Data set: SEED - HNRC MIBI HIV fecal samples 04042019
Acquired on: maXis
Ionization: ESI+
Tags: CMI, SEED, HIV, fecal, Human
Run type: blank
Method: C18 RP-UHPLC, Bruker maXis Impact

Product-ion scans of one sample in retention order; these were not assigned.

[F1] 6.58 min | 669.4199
669.4190 <100>

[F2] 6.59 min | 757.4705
757.3019 <1>  757.4692 <100>

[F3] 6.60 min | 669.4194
669.4188 <100>  669.5313 <1>

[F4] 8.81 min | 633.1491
223.0646 <5>  224.0674 <2>  225.0566 <2>  281.0495 <3>  285.0127 <2>  287.0067 <2>  299.0640 <2>  301.0691 <2>  355.0703 <4>  357.0677 <6>  633.1506 <100>

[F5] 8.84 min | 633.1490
223.0647 <3>  355.0750 <5>  356.0685 <3>  357.0690 <7>  633.1490 <100>

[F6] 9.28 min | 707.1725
301.0642 <4>  341.0190 <4>  355.0714 <4>  356.0712 <5>  357.0724 <6>  707.1667 <100>

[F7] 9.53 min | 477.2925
147.1178 <7>  177.0118 <7>  184.8911 <26>  242.8503 <10>  251.0444 <12>  253.0435 <100>  254.0458 <13>  271.0540 <11>  307.1112 <8>  309.1042 <45>  310.1127 <16>  365.1687 <25>  366.1715 <11>  474.3403 <6>

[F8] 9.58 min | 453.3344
80.9499 <5>  184.8889 <8>  187.0371 <100>  188.0403 <10>  205.0502 <6>  242.8519 <4>  450.2895 <13>  451.2891 <6>  453.3332 <17>

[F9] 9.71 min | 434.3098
181.0212 <2>  242.8479 <2>  434.3092 <100>

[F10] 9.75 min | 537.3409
184.8879 <6>  281.2978 <5>  282.2800 <33>  283.2835 <12>  299.3041 <10>  311.3005 <7>  499.2740 <6>  537.3406 <100>

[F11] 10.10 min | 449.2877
80.9491 <3>  107.9677 <3>  184.8917 <11>  185.8875 <2>  187.0373 <3>  242.8498 <2>  337.1651 <3>  447.2864 <2>  449.2880 <100>

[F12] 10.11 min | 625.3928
393.9714 <3>  455.9880 <2>  475.9959 <3>  477.9909 <5>  540.0060 <11>  541.0064 <2>  558.0190 <3>  622.0294 <100>  623.0333 <25>  625.3936 <5>

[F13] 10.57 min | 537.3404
80.9509 <5>  175.0354 <3>  282.2822 <23>  283.2840 <5>  299.3039 <4>  318.7923 <4>  534.5051 <18>  535.3308 <3>  535.5132 <6>  537.3406 <100>

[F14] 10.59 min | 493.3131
90.9777 <5>  187.0394 <5>  490.3702 <5>  491.3744 <5>  493.3140 <100>

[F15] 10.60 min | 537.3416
80.9505 <3>  281.2993 <5>  282.2812 <23>  283.2817 <5>  284.2826 <3>  299.3021 <8>  318.7994 <3>  381.8078 <3>  498.2910 <3>  534.5065 <11>  535.5059 <7>  537.3385 <100>

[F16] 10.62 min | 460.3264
158.9629 <5>  194.0283 <6>  195.0336 <9>  460.3242 <100>

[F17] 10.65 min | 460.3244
90.9784 <4>  184.8906 <2>  194.0258 <9>  195.0355 <8>  343.2225 <2>  457.3461 <3>  460.3241 <100>

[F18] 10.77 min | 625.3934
393.9702 <4>  455.9854 <2>  475.9918 <2>  477.9907 <5>  540.0070 <14>  541.0068 <3>  558.0190 <3>  622.0283 <100>  623.0329 <24>  625.3922 <20>

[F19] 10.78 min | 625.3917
393.9732 <4>  413.9766 <2>  415.9711 <2>  455.9901 <3>  475.9921 <3>  477.9891 <5>  540.0075 <13>  541.0090 <3>  558.0162 <3>  622.0289 <100>  623.0313 <27>  625.3939 <22>

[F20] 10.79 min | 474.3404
80.9500 <6>  138.9113 <6>  208.0446 <14>  209.0502 <5>  307.1047 <6>  471.3260 <5>  472.3353 <6>  474.3402 <100>

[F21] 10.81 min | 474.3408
80.9500 <5>  208.0441 <12>  209.0497 <5>  471.3324 <8>  472.3285 <6>  474.3419 <100>

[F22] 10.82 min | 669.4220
80.9504 <7>  158.9670 <5>  216.9253 <6>  226.9522 <5>  669.4186 <100>

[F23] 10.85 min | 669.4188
158.9688 <4>  216.9210 <4>  226.9512 <10>  419.2245 <3>  669.4187 <100>

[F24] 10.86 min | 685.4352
474.3419 <1>  685.4353 <100>

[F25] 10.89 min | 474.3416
138.9088 <1>  208.0443 <13>  209.0532 <7>  471.3285 <1>  474.3410 <100>

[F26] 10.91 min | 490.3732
90.9765 <3>  158.9654 <3>  184.8942 <2>  226.9531 <3>  490.3736 <100>

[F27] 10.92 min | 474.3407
80.9494 <1>  208.0439 <14>  209.0508 <7>  210.0478 <1>  471.3330 <1>  472.3477 <1>  474.3408 <100>

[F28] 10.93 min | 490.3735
90.9789 <5>  158.9665 <6>  202.9003 <4>  487.3541 <5>  488.3425 <3>  490.3737 <100>

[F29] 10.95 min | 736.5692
158.9710 <3>  208.8939 <3>  216.9208 <3>  226.9518 <8>  474.3427 <100>  475.3456 <42>  476.3493 <11>  669.4252 <4>  736.5667 <7>

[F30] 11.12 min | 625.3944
393.9708 <4>  413.9814 <2>  455.9867 <3>  477.9872 <5>  540.0113 <8>  541.0071 <4>  558.0216 <4>  622.0298 <100>  623.0325 <21>  625.3925 <36>

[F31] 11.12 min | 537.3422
90.9784 <2>  158.9670 <2>  281.2995 <3>  282.2788 <13>  283.2774 <4>  381.8009 <2>  534.5087 <7>  535.3330 <2>  535.5104 <4>  537.3389 <100>

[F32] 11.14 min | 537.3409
156.0180 <2>  158.9666 <2>  184.8911 <2>  200.9507 <2>  216.9221 <2>  256.2719 <3>  281.2966 <4>  282.2810 <19>  283.2823 <3>  299.3073 <3>  534.5084 <7>  535.5113 <4>  537.3398 <100>

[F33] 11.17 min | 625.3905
331.9577 <2>  393.9680 <2>  413.9764 <3>  455.9896 <3>  475.9949 <4>  477.9908 <3>  540.0048 <14>  541.0122 <3>  558.0178 <4>  622.0284 <100>  623.0350 <24>  625.3923 <30>

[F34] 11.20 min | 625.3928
226.9530 <2>  393.9709 <3>  415.9778 <2>  455.9882 <4>  475.9931 <3>  477.9888 <5>  540.0071 <15>  541.0079 <3>  558.0200 <5>  621.9449 <2>  622.0289 <100>  623.0312 <26>  625.3936 <42>

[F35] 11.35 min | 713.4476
90.9784 <5>  158.9686 <6>  216.9252 <8>  226.9602 <5>  559.5154 <6>  560.5203 <5>  711.1689 <6>  713.4450 <100>

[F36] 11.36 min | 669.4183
90.9780 <4>  158.9630 <6>  226.9488 <4>  669.4186 <100>

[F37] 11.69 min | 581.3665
80.9517 <2>  581.3674 <100>

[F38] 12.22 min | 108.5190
78.9999 <23>  88.0092 <29>  97.0099 <50>  97.9557 <22>  98.9630 <100>  99.9506 <29>  101.9517 <31>  102.9564 <19>
